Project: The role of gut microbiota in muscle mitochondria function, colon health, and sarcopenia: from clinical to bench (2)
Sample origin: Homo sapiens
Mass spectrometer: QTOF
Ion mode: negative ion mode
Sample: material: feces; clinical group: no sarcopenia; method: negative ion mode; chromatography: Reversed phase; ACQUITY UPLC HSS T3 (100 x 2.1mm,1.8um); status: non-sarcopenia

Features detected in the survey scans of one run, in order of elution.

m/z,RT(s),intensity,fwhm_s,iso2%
367.030,217,1.4e3,3,-
420.034,217,1.1e3,4,-
139.040,217,9.6e2,3,-
407.923,217,8.6e2,3,-
405.070,217,7.3e2,4,-
111.045,217,7.1e2,4,-
201.039,217,6.6e2,2,-
408.044,217,4.9e2,3,-
369.950,217,3.9e2,2,-
165.913,217,3.3e2,5,-
129.867,217,3.0e2,2,-
517.151,217,1.3e3,2,-
329.085,217,1.3e3,3,-
389.987,217,1.1e3,3,-
548.081,217,9.8e2,2,-
185.081,217,9.3e2,4,-
409.919,217,8.7e2,3,-
348.165,217,7.4e2,2,-
375.941,217,6.8e2,3,-
514.322,217,5.9e2,3,-
389.123,217,5.7e2,3,-
83.014,217,4.6e2,2,-
395.990,217,2.9e2,3,-
361.139,218,1.3e3,3,-
321.145,218,9.6e2,5,-
305.040,218,8.8e2,4,-
392.097,218,7.0e2,3,-
307.038,218,4.0e2,2,-
446.010,218,4.4e2,3,-
448.007,218,3.2e2,3,-
217.107,219,1.1e3,3,-
407.132,219,3.8e2,3,-
955.968,219,3.3e2,41,-
375.144,219,9.3e2,3,-
269.952,219,5.8e2,27,-
359.134,219,5.0e2,5,-
195.769,219,3.2e2,6,-
323.160,220,1.2e3,6,-
253.071,220,7.9e2,3,-
386.155,220,3.3e2,5,-
97.960,220,3.2e2,6,-
444.187,220,5.2e2,2,-
357.122,220,4.6e2,2,-
347.148,220,4.2e2,3,-
483.097,220,3.7e2,3,-
165.056,221,7.2e2,3,-
287.925,221,6.2e2,9,-
323.901,221,3.3e2,3,-
198.906,221,3.2e2,3,-
217.850,221,3.1e2,2,-
283.155,222,7.1e2,3,-
351.993,222,6.1e2,2,-
197.903,222,4.7e2,10,-
209.082,222,4.1e2,4,-
365.972,222,1.3e3,3,-
403.946,222,9.1e2,2,-
367.969,222,9.1e2,3,-
263.091,222,8.5e2,3,-
389.967,222,7.4e2,3,-
99.082,222,6.6e2,30,-
387.970,222,6.3e2,2,-
527.202,222,6.0e2,3,-
304.102,222,5.0e2,2,-
342.051,222,4.3e2,2,-
363.941,222,2.8e2,7,-
401.949,223,8.7e2,2,-
184.098,223,7.1e2,3,-
554.222,223,5.7e2,3,-
361.129,223,7.0e2,3,-
159.066,224,1.5e3,3,-
115.077,224,5.1e2,2,-
170.884,225,4.5e2,24,-
1036.992,225,3.4e2,10,-
261.134,226,9.0e2,4,-
271.948,226,4.0e2,9,-
229.108,226,2.7e2,4,-
111.082,226,7.0e2,3,-
164.035,226,6.4e2,2,-
177.845,226,5.0e2,11,-
297.946,226,4.3e2,2,-
309.134,226,3.6e2,2,-
295.122,227,1.4e3,3,-
219.124,227,3.8e2,11,-
514.891,227,3.8e2,3,-
145.862,227,3.6e2,5,-
422.218,227,7.6e2,3,-
201.889,227,5.6e2,20,-
487.305,228,6.6e2,2,-
222.831,228,6.0e2,43,-
133.032,228,4.5e2,2,-
217.851,228,4.0e2,4,-
225.113,228,1.0e3,3,-
244.065,228,9.4e2,5,-
503.191,228,5.2e2,3,-
373.092,228,3.9e2,3,-
166.866,228,3.2e2,8,-
329.101,229,3.8e2,2,-
287.150,229,3.5e2,4,-
281.248,229,3.5e2,25,-
315.086,229,3.3e2,3,-
375.144,229,8.3e2,3,-
317.066,229,4.3e2,3,-
491.122,230,6.2e2,2,-
357.117,230,2.7e2,2,-
480.147,230,8.9e2,3,-
515.119,230,8.0e2,3,-
417.152,230,6.3e2,3,-
453.127,230,4.2e2,2,-
496.112,231,4.8e2,2,-
983.991,231,2.6e2,4,-
283.155,231,8.5e2,2,-
189.857,231,2.6e2,3,-
379.175,232,1.4e3,3,-
331.121,232,5.7e2,5,-
273.134,232,3.3e2,2,-
361.222,232,1.4e3,5,-
301.165,232,1.3e3,3,-
347.149,232,1.1e3,3,-
125.097,232,7.2e2,3,-
231.123,232,6.3e2,6,-
195.066,232,6.1e2,2,-
198.907,232,2.7e2,2,-
203.129,233,8.8e2,4,-
209.082,233,7.6e2,3,-
345.061,233,4.7e2,5,-
247.059,233,4.4e2,3,-
359.114,233,3.5e2,3,-
534.254,234,1.2e3,3,-
309.134,234,9.3e2,6,-
369.190,234,7.1e2,2,-
261.077,234,5.4e2,6,-
569.226,234,5.1e2,3,-
329.890,234,5.0e2,3,-
135.046,234,4.4e2,13,-
289.165,234,3.5e2,4,-
327.894,234,1.4e3,4,-
233.092,234,1.4e3,3,-
251.092,234,8.8e2,3,-
507.234,234,5.8e2,2,-
305.067,234,4.6e2,3,-
408.129,234,4.3e2,3,-
119.037,234,3.7e2,13,-
121.029,234,3.3e2,6,-
345.134,235,9.2e2,3,-
305.151,235,5.1e2,2,-
305.106,235,4.5e2,2,-
213.113,235,4.1e2,16,-
129.056,235,3.0e2,4,-
547.144,235,9.7e2,4,-
275.149,235,4.9e2,2,-
345.100,235,4.6e2,4,-
289.075,235,4.1e2,5,-
257.139,235,2.9e2,4,-
259.816,236,1.3e3,26,-
220.846,236,4.6e2,25,-
313.072,236,4.4e2,3,-
289.039,236,4.2e2,3,-
99.926,236,3.2e2,15,-
363.941,236,2.8e2,7,-
121.066,236,7.8e2,4,-
217.851,236,4.2e2,13,-
285.171,236,3.0e2,3,-
303.087,237,8.6e2,3,-
209.949,237,7.7e2,23,-
195.933,237,5.4e2,5,-
125.097,237,1.2e3,3,-
107.051,237,5.1e2,4,-
283.155,237,4.8e2,3,-
187.098,237,4.1e2,19,-
166.866,237,3.0e2,7,-
198.907,237,3.0e2,2,-
243.899,238,4.0e2,4,-
179.841,238,6.4e2,26,-
165.913,238,4.5e2,21,-
197.903,238,3.6e2,13,-
243.896,238,3.6e2,7,-
209.081,239,9.1e2,3,-
403.103,239,3.5e2,2,-
983.990,239,3.5e2,9,-
259.118,239,5.3e2,3,-
403.158,239,3.4e2,2,-
203.129,239,3.1e2,2,-
549.159,239,3.1e2,2,-
291.989,239,2.8e2,3,-
359.136,240,6.9e2,6,-
136.077,240,4.9e2,5,-
214.030,240,4.9e2,3,-
500.217,240,4.7e2,2,-
298.946,240,4.4e2,3,-
314.061,240,4.3e2,3,-
525.195,240,3.8e2,2,-
318.909,240,1.5e3,3,-
238.074,240,7.2e2,4,-
241.049,240,6.8e2,4,-
261.161,240,6.6e2,6,-
305.150,240,5.9e2,4,-
276.020,240,5.0e2,2,-
386.156,240,4.9e2,5,-
320.907,240,4.8e2,3,-
361.132,240,4.0e2,5,-
376.923,240,3.9e2,2,-
256.822,240,3.8e2,12,-
248.092,241,1.3e3,3,-
486.180,241,8.5e2,2,-
337.046,241,5.0e2,5,-
317.034,241,5.0e2,3,-
111.075,241,4.4e2,2,-
546.187,241,7.7e2,3,-
241.108,241,4.6e2,3,-
343.121,241,3.8e2,6,-
453.967,242,1.5e3,3,-
374.087,242,1.4e3,4,-
491.940,242,1.3e3,3,-
427.070,242,1.2e3,3,-
455.964,242,1.1e3,3,-
450.248,242,1.1e3,2,-
193.051,242,1.0e3,3,-
286.165,242,6.1e2,3,-
493.938,242,6.0e2,2,-
387.237,242,3.8e2,3,-
443.096,242,6.3e2,3,-
367.211,242,3.9e2,4,-
241.145,243,5.6e2,3,-
99.082,243,3.3e2,5,-
273.169,243,2.7e2,3,-
255.123,243,2.6e2,4,-
304.118,244,5.4e2,2,-
532.238,244,4.7e2,2,-
407.124,244,1.1e3,3,-
190.051,244,9.5e2,4,-
218.045,244,7.9e2,3,-
405.108,244,7.2e2,3,-
328.042,244,5.7e2,3,-
324.015,244,5.4e2,4,-
131.038,244,4.5e2,2,-
256.038,244,4.2e2,3,-
146.026,244,4.2e2,2,-
172.040,244,3.3e2,3,-
162.056,244,2.9e2,2,-
116.050,245,1.5e3,4,-
146.062,245,1.4e3,4,-
174.056,245,1.4e3,4,-
349.119,245,1.3e3,3,-
127.871,245,1.3e3,4,-
423.119,245,1.2e3,4,-
236.056,245,1.2e3,3,-
421.104,245,1.1e3,3,-
186.056,245,1.1e3,3,-
265.046,245,1.0e3,4,-
409.139,245,8.5e2,3,-
191.046,245,8.3e2,5,-
363.098,245,7.6e2,3,-
289.044,245,7.6e2,4,-
132.046,245,7.3e2,3,-
437.097,245,6.7e2,3,-
439.113,245,5.4e2,3,-
160.040,245,5.2e2,3,-
347.104,245,4.6e2,2,-
375.098,245,4.5e2,3,-
365.114,245,4.3e2,3,-
364.907,245,3.8e2,2,-
346.973,245,3.8e2,2,-
362.054,245,3.8e2,2,-
377.114,245,3.1e2,2,-
380.902,245,2.9e2,2,-
142.066,245,8.7e2,3,-
203.046,245,3.6e2,2,-
286.069,245,3.4e2,3,-
229.144,245,2.9e2,3,-
299.055,246,3.1e2,2,-
514.892,246,2.8e2,4,-
245.139,246,8.1e2,3,-
335.160,246,5.4e2,7,-
262.025,246,5.2e2,4,-
259.118,247,2.8e2,3,-
183.064,247,5.8e2,2,-
215.129,247,5.2e2,48,-
241.107,247,3.0e2,4,-
185.082,248,4.1e2,4,-
258.819,248,3.1e2,3,-
466.291,248,2.9e2,8,-
983.992,248,2.6e2,4,-
229.108,249,8.6e2,3,-
271.154,249,4.2e2,14,-
145.862,249,2.9e2,6,-
363.941,249,2.5e2,6,-
170.884,250,3.7e2,19,-
289.165,250,9.6e2,3,-
194.928,250,9.4e2,30,-
223.841,250,6.6e2,35,-
243.897,250,3.8e2,16,-
285.134,250,3.0e2,2,-
367.212,251,4.8e2,3,-
217.851,251,4.6e2,35,-
301.072,251,4.3e2,7,-
609.327,251,3.8e2,2,-
955.968,251,3.5e2,34,-
198.907,251,3.4e2,9,-
119.053,251,2.8e2,3,-
193.816,251,4.9e2,63,-
177.845,251,4.2e2,36,-
99.926,251,3.2e2,3,-
257.045,252,1.2e3,4,-
427.945,252,1.4e3,3,-
389.973,252,9.1e2,3,-
391.969,252,7.4e2,2,-
213.113,252,4.9e2,13,-
310.093,252,4.2e2,2,-
257.138,252,3.1e2,3,-
173.013,252,2.8e2,6,-
201.834,253,7.7e2,37,-
373.088,253,7.2e2,3,-
339.117,253,3.1e2,2,-
364.139,253,1.1e3,3,-
337.120,253,1.1e3,3,-
363.180,253,8.8e2,4,-
361.165,253,7.1e2,3,-
461.984,253,5.3e2,2,-
463.982,253,5.0e2,2,-
381.191,253,4.1e2,3,-
201.888,253,4.1e2,9,-
981.014,253,3.3e2,8,-
166.865,253,3.1e2,7,-
514.892,253,2.5e2,6,-
245.139,254,6.6e2,4,-
271.134,254,4.5e2,2,-
331.118,254,3.4e2,2,-
426.007,254,3.1e2,2,-
195.933,254,6.1e2,28,-
343.118,254,6.0e2,3,-
256.822,254,3.9e2,8,-
387.107,255,1.1e3,3,-
243.124,255,1.0e3,4,-
203.832,255,6.4e2,47,-
241.144,255,4.8e2,2,-
103.920,255,4.3e2,20,-
307.166,256,8.5e2,5,-
287.149,256,4.0e2,8,-
173.118,256,2.9e2,9,-
259.050,256,7.9e2,2,-
400.100,256,6.4e2,3,-
563.153,256,5.1e2,4,-
183.064,256,5.0e2,3,-
496.208,256,4.1e2,2,-
199.098,256,3.7e2,12,-
189.858,256,3.0e2,6,-
241.123,257,1.3e3,2,-
351.100,257,1.1e3,3,-
475.964,257,1.0e3,3,-
477.961,257,8.8e2,3,-
439.988,257,8.6e2,3,-
413.091,257,8.0e2,3,-
291.904,257,6.8e2,3,-
441.985,257,5.5e2,3,-
351.217,257,5.2e2,3,-
373.082,257,4.3e2,2,-
149.009,257,4.2e2,2,-
281.248,257,3.4e2,24,-
289.906,257,7.4e2,3,-
106.043,257,5.1e2,2,-
360.108,257,3.0e2,2,-
453.144,258,1.0e3,3,-
403.103,258,5.2e2,2,-
329.067,258,3.0e2,3,-
455.142,258,3.4e2,3,-
243.030,259,5.0e2,11,-
317.152,259,3.1e2,3,-
363.181,259,7.4e2,2,-
120.075,260,7.0e2,3,-
356.097,260,6.4e2,3,-
141.017,260,6.1e2,59,-
198.907,260,2.9e2,6,-
293.103,260,1.4e3,3,-
164.066,260,8.8e2,3,-
263.095,260,8.6e2,3,-
233.139,260,2.7e2,4,-
239.129,261,1.1e3,3,-
281.102,261,1.0e3,2,-
299.056,261,8.4e2,3,-
230.082,261,5.2e2,2,-
201.024,261,3.8e2,5,-
594.258,262,7.1e2,3,-
244.077,262,4.1e2,3,-
288.066,262,4.0e2,2,-
307.165,262,7.0e2,3,-
323.113,262,6.2e2,3,-
99.926,262,3.4e2,7,-
347.112,262,3.2e2,2,-
219.797,262,2.8e2,4,-
514.892,262,2.6e2,4,-
466.291,263,5.9e2,8,-
247.096,263,4.4e2,2,-
285.134,263,3.8e2,3,-
210.113,263,3.4e2,2,-
163.076,263,1.3e3,2,-
221.119,263,9.5e2,3,-
310.093,263,9.2e2,3,-
328.103,263,8.6e2,3,-
429.944,263,7.2e2,2,-
361.222,264,4.0e2,4,-
